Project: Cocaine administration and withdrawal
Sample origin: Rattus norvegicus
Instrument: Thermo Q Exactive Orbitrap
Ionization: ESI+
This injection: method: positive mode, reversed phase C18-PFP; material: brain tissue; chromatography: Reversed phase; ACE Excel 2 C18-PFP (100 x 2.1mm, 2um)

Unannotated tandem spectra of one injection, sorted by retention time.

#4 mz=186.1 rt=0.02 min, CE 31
77.1;68,95.1;71,97.2;20,100.1;17,104.1;89,107.1;16,110.1;260,111.2;38,120.1;107,123.2;223,125.1;23,126.1;26,129.1;16,138.0;27,139.1;117,140.1;35,141.1;19,143.0;162,149.2;54,150.4;33,151.2;132,153.1;42,157.1;98,158.1;42,167.1;582,168.3;393,169.1;999,170.0;807

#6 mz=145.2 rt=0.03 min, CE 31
57.2;11,85.1;934,86.2;65,98.2;40,99.2;175,100.1;11,102.0;55,103.2;70,115.2;14,117.1;21,127.0;999,128.2;16

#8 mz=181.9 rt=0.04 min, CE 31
95.2;11,105.1;10,123.1;24,133.1;463,134.1;999,135.1;455,136.2;65,138.2;13,139.2;20,140.2;17,148.9;20,153.2;22,154.2;42,161.1;18,162.1;40,163.3;191,164.0;271,165.1;32

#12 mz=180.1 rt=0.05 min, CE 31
105.1;40,117.1;11,119.2;23,120.2;15,121.1;18,123.1;31,132.1;44,133.1;549,134.1;692,135.1;210,137.1;32,138.3;36,139.1;10,145.1;22,147.0;13,148.0;16,149.1;14,150.1;18,151.0;109,152.1;130,153.1;11,161.1;102,162.0;390,163.1;999,163.8;15,165.1;12,179.8;18

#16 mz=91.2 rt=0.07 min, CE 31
61.2;26,63.0;19,72.6;141,73.2;999,74.3;11,91.0;12

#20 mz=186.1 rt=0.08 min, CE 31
77.2;64,95.1;84,100.2;19,104.1;98,110.2;258,111.2;53,120.1;126,123.2;244,125.2;39,126.1;27,129.2;19,138.1;31,139.1;137,140.1;41,141.2;31,142.3;25,143.1;154,144.1;21,149.1;61,151.1;157,153.2;37,156.6;21,157.2;114,158.2;43,167.1;706,168.5;614,169.1;838,170.1;999

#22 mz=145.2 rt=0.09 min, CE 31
85.1;938,86.1;62,98.3;36,99.1;173,102.0;62,103.2;55,109.1;17,115.2;14,117.1;17,127.0;999,128.1;15

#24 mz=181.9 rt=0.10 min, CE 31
105.2;18,121.2;20,123.2;19,133.2;508,134.1;999,135.1;424,136.1;70,137.2;11,138.2;16,139.3;31,140.1;19,149.0;19,153.1;42,154.1;59,161.0;27,162.1;37,163.3;178,164.0;270,165.0;40

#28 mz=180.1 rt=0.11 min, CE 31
105.1;50,119.2;31,120.2;14,121.2;18,123.1;26,124.1;11,132.1;29,133.1;472,134.1;583,135.1;148,136.1;12,137.1;23,138.2;39,145.0;33,147.1;58,148.0;22,149.1;15,150.0;10,151.0;121,152.1;132,153.2;24,161.1;145,162.0;462,163.0;999,164.1;17,165.1;16

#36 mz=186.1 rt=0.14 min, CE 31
77.1;46,95.1;74,100.2;29,104.2;75,109.2;19,110.1;261,111.1;39,120.0;97,123.1;252,124.9;29,126.2;28,138.2;40,139.2;125,140.1;55,141.1;18,142.3;23,143.0;131,144.1;18,149.1;48,150.4;39,151.2;147,153.1;49,157.2;89,158.2;39,167.1;559,168.3;349,169.0;999,170.0;709

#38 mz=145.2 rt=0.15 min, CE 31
85.1;971,86.1;71,98.2;34,99.1;176,102.0;59,103.1;57,116.1;11,117.1;16,118.0;13,127.0;999,128.1;20

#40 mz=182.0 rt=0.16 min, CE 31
105.1;39,121.2;15,123.1;23,133.1;492,134.1;999,135.1;433,136.2;68,137.0;10,138.2;14,139.2;19,140.2;18,149.0;16,153.1;35,154.1;45,161.0;26,162.0;33,163.2;132,164.0;302,165.1;33

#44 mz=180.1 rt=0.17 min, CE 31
105.1;52,107.1;13,109.1;17,119.1;15,121.2;17,123.2;42,132.2;46,133.1;419,134.1;633,135.1;170,136.3;23,137.3;29,138.2;36,139.1;13,144.1;11,145.0;22,147.0;35,148.0;28,149.0;15,149.9;15,151.0;166,152.1;137,153.1;16,161.1;169,162.1;431,163.1;999,164.1;13,165.2;18

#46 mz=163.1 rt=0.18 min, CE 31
83.1;12,89.1;270,91.0;14,100.6;16,101.2;62,103.1;17,105.2;35,107.1;999,116.2;21,117.1;102,118.1;44,119.0;68,121.2;35,127.0;20,131.1;30,132.0;169,133.9;120,135.0;49,136.0;25,144.1;40,145.1;185,146.0;220,147.1;25,150.1;14

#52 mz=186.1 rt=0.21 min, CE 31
77.2;61,95.1;90,97.2;28,100.1;27,104.0;106,109.4;36,110.1;340,111.2;62,120.1;135,121.2;15,123.2;254,125.1;40,126.2;23,138.1;51,139.2;179,140.2;59,141.1;16,143.1;161,149.1;65,151.0;159,153.0;51,154.0;16,157.1;159,158.2;55,167.1;684,168.3;432,169.0;964,170.1;999

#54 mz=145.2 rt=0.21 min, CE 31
71.1;11,85.1;954,86.1;62,98.3;32,99.1;174,102.0;70,103.2;61,117.1;15,127.0;999,128.1;13

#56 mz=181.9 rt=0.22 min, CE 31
105.1;24,121.1;14,123.1;17,125.2;13,133.2;446,134.1;999,135.1;434,136.1;66,137.1;11,138.2;22,139.2;16,140.2;26,149.1;24,152.1;11,153.0;31,154.1;53,161.1;20,161.9;42,163.4;184,164.0;291,165.1;29

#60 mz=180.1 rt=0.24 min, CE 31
95.2;16,105.1;34,119.1;15,120.2;18,121.2;15,123.2;28,132.1;59,133.1;438,134.2;457,135.1;144,137.1;24,138.2;40,139.1;15,145.1;26,146.1;13,147.0;37,148.1;13,149.0;13,150.0;17,151.0;134,152.1;113,153.1;15,161.1;138,162.0;412,163.1;999,164.3;14,165.1;15,180.1;15

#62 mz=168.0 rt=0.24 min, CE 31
81.1;46,85.0;20,93.2;31,95.1;56,97.1;50,99.1;21,105.0;73,107.1;162,109.2;94,110.0;41,111.2;81,121.1;524,122.2;190,123.2;235,124.4;76,125.1;157,126.1;72,131.2;37,132.7;30,135.0;87,136.1;40,138.2;26,139.1;451,140.2;483,141.2;24,149.1;946,150.0;999,151.1;480

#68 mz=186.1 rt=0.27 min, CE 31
77.1;57,95.1;102,97.2;15,100.2;24,104.2;90,107.2;24,110.1;308,111.1;41,120.1;117,123.1;213,125.1;39,126.1;34,129.1;18,138.2;34,139.1;184,140.2;59,141.2;27,143.0;153,149.1;58,150.5;48,151.2;127,153.1;33,157.1;137,158.2;40,167.1;771,168.3;363,169.0;999,170.0;890

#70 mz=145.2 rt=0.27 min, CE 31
71.2;11,85.1;984,86.1;73,98.2;37,99.2;174,101.2;12,102.0;61,103.1;68,109.2;12,115.2;11,117.1;17,118.1;10,127.0;999,128.2;19

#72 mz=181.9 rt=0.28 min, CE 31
105.1;29,121.2;15,123.2;25,133.2;474,134.2;999,135.1;435,136.2;68,137.1;15,138.1;16,139.1;21,140.1;17,149.0;16,150.2;18,153.1;36,154.1;40,161.1;22,162.1;42,163.3;184,164.0;243,165.1;28

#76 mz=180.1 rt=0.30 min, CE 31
105.1;34,107.0;10,109.2;15,119.1;27,120.2;21,121.2;43,123.2;30,132.1;36,133.1;600,134.1;701,135.1;186,136.1;16,137.1;42,138.2;47,145.1;22,147.0;40,148.1;35,149.0;15,149.9;13,151.0;93,152.2;146,153.0;12,161.1;201,162.0;431,163.2;999,164.2;12

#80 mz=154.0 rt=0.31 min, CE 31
57.1;11,71.1;27,79.1;14,81.2;20,83.2;46,93.1;109,94.1;13,95.2;170,97.2;47,107.1;186,108.1;45,109.1;226,110.2;22,111.2;72,112.2;25,121.1;218,122.1;29,125.1;148,126.1;45,135.1;531,136.0;999,137.1;41

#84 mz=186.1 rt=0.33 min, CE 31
77.2;53,95.1;68,97.2;18,100.2;20,104.1;73,110.1;366,111.2;46,115.2;20,120.1;110,123.2;241,125.1;39,126.1;29,127.2;23,138.1;51,139.1;183,140.1;59,142.9;156,149.2;68,150.4;32,151.2;133,153.2;39,156.5;18,157.1;135,158.2;45,167.1;764,168.2;456,169.0;999,170.0;766

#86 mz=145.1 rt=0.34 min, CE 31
85.1;980,86.2;67,98.2;40,99.1;167,102.0;65,103.2;70,109.2;11,115.2;12,117.1;21,127.0;999,128.2;14

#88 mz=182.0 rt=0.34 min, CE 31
105.1;48,107.1;14,121.2;11,123.2;22,133.1;423,134.1;999,135.1;392,136.2;54,138.2;21,139.1;19,140.0;23,152.9;26,154.1;45,161.1;20,162.1;33,163.2;167,164.0;311,165.1;45

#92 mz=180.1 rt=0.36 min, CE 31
95.1;17,105.2;34,111.3;10,119.2;11,120.2;11,121.2;16,123.2;28,132.1;40,133.2;498,134.1;583,135.2;181,136.2;12,137.1;27,138.2;21,139.2;11,145.0;26,146.9;34,148.0;26,149.1;11,150.2;20,151.1;129,152.1;118,153.3;25,160.5;17,161.3;190,162.1;454,163.1;999,165.2;11

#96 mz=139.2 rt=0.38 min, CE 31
69.2;11,81.2;40,83.1;108,93.1;39,95.1;86,96.2;11,97.2;19,110.1;17,111.2;31,121.1;999,122.2;27

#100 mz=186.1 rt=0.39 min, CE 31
77.0;46,95.1;59,97.2;31,100.2;19,104.1;74,109.1;23,110.1;298,111.1;47,120.1;72,123.1;214,125.1;42,126.1;24,129.1;19,138.3;50,139.2;144,140.2;45,142.5;49,143.2;101,149.2;66,150.2;36,151.1;119,153.1;44,157.1;147,158.1;63,167.1;679,168.2;284,169.0;999,170.1;686

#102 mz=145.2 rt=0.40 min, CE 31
71.2;11,85.1;999,86.1;70,98.2;34,99.1;158,101.2;13,102.1;64,103.1;68,109.2;12,116.1;10,117.1;19,118.2;13,126.2;50,127.1;940,128.1;17

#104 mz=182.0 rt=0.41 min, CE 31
105.1;63,107.2;12,121.1;10,123.1;27,133.2;534,134.1;999,135.2;459,136.1;69,138.2;22,139.2;11,140.1;18,149.0;20,153.1;35,154.1;55,155.1;10,161.0;24,162.0;29,163.2;164,164.0;531,165.1;36

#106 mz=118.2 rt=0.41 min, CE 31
56.1;11,58.2;37,59.2;71,60.1;17,70.3;23,71.3;70,72.1;999,73.1;14,74.1;13,75.1;117,76.2;20,85.0;17,86.1;11,87.1;17,89.1;25,90.2;106,91.1;28,99.2;58,100.1;320,101.1;120,118.1;111

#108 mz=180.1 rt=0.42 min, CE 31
105.1;34,112.1;14,119.2;15,121.2;19,123.2;21,132.1;47,133.1;501,134.1;689,135.1;211,136.1;14,137.2;27,138.3;37,139.2;12,145.1;34,147.1;22,148.0;16,149.0;23,150.0;11,151.0;94,152.1;117,153.2;24,161.2;188,162.1;428,163.2;999,180.1;12

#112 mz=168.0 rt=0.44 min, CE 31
81.3;27,83.1;24,97.2;40,99.2;25,105.1;65,107.1;201,108.1;43,109.2;84,111.1;75,112.0;25,121.2;413,122.2;168,123.1;203,124.2;61,125.1;181,126.1;75,127.2;29,131.2;43,133.1;32,135.2;33,136.2;26,138.4;93,139.1;314,140.2;305,141.1;34,149.1;810,150.1;999,151.1;518

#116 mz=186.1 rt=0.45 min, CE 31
77.1;44,95.1;50,97.2;19,104.1;65,107.1;17,110.1;270,111.2;31,120.1;92,121.2;17,123.2;233,125.1;25,126.2;27,138.1;31,139.2;109,140.2;60,141.1;18,143.0;121,149.2;55,150.6;58,151.2;129,153.2;30,155.2;19,157.1;110,158.2;41,167.1;505,168.3;348,169.0;999,170.0;566

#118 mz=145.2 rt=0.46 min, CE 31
85.1;993,86.2;58,98.2;39,99.1;180,102.0;72,103.2;63,109.1;10,116.0;15,117.0;17,118.1;11,126.1;54,127.1;999,128.2;21

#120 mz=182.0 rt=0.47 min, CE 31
105.1;31,121.2;12,123.2;23,133.2;489,134.2;999,135.1;395,136.2;57,138.3;13,139.1;18,140.2;17,153.1;23,154.1;54,161.1;17,162.2;35,163.3;182,164.0;364,165.1;34

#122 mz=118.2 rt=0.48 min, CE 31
56.1;19,58.1;63,59.2;61,60.2;24,70.1;24,71.2;39,72.1;999,73.1;30,74.2;10,75.0;88,76.1;23,85.2;13,86.1;11,87.0;17,89.0;25,90.1;116,91.1;48,99.0;41,100.1;370,101.1;156,118.2;118

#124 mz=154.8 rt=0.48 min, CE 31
71.2;25,81.1;59,83.0;25,85.1;24,93.1;243,94.1;30,95.1;137,96.2;32,97.1;66,98.2;18,99.1;50,108.1;84,109.1;396,110.1;125,111.2;63,112.2;47,113.1;96,118.1;16,119.1;44,122.3;40,123.1;20,125.1;12,126.1;104,127.2;121,135.9;931,137.1;999,138.2;34,145.6;41

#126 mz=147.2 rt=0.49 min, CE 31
58.2;31,72.2;469,73.2;28,75.1;241,76.1;14,112.1;124,129.1;999,130.1;115

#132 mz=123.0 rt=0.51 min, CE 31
57.2;223,67.2;149,79.1;335,81.1;999,81.8;12,93.1;15,94.1;58,95.1;338,100.2;27,104.1;28,105.1;63,106.1;29,113.4;24,114.7;26,123.1;64

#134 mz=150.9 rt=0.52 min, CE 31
93.2;21,107.1;210,109.1;51,123.1;65,132.1;66,133.0;999,150.9;15

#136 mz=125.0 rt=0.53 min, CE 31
57.4;26,58.2;44,68.2;87,69.2;242,70.1;26,79.0;145,81.1;895,82.0;286,84.1;114,85.0;305,94.0;29,95.2;277,96.2;152,97.1;999,98.1;77,99.0;114,101.7;255,106.3;85,107.1;426,108.1;70,109.1;206,115.3;816,125.0;157

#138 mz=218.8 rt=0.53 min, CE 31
200.9;999,218.7;64

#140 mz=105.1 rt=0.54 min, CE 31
87.1;999

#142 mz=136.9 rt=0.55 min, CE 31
81.2;33,88.9;11,90.0;16,91.1;17,93.1;53,94.0;29,95.2;90,100.0;14,106.9;32,108.0;173,109.1;95,116.2;27,117.1;56,118.0;999,119.0;219,120.0;11,137.1;17

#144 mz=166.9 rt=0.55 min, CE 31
60.2;58,81.3;39,97.2;25,105.0;42,107.2;122,109.1;48,111.2;35,112.2;32,120.1;246,121.2;315,122.1;49,123.1;266,124.0;110,125.2;112,130.2;25,134.2;25,135.1;89,136.6;201,137.4;41,138.2;122,139.2;317,140.1;73,147.2;47,148.0;199,149.0;999,149.9;29,157.9;225,167.0;35

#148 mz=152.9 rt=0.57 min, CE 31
81.2;14,83.2;20,84.2;37,89.1;24,93.1;77,94.4;19,95.2;110,96.3;14,97.2;30,106.3;26,107.1;179,108.1;202,109.1;185,110.1;72,111.2;41,121.1;216,123.0;17,124.1;92,125.1;127,126.5;25,129.2;44,130.1;20,133.1;63,134.2;293,135.0;999,136.1;97,143.6;930,153.1;15

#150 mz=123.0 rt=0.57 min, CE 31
57.2;195,67.2;66,78.1;12,79.1;120,81.1;999,94.2;56,95.2;256,103.7;14,105.2;70,106.2;18,107.1;22,123.0;271

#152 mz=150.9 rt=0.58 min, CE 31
93.2;31,107.1;297,108.7;31,109.3;51,123.2;125,127.2;22,133.0;999,150.9;13
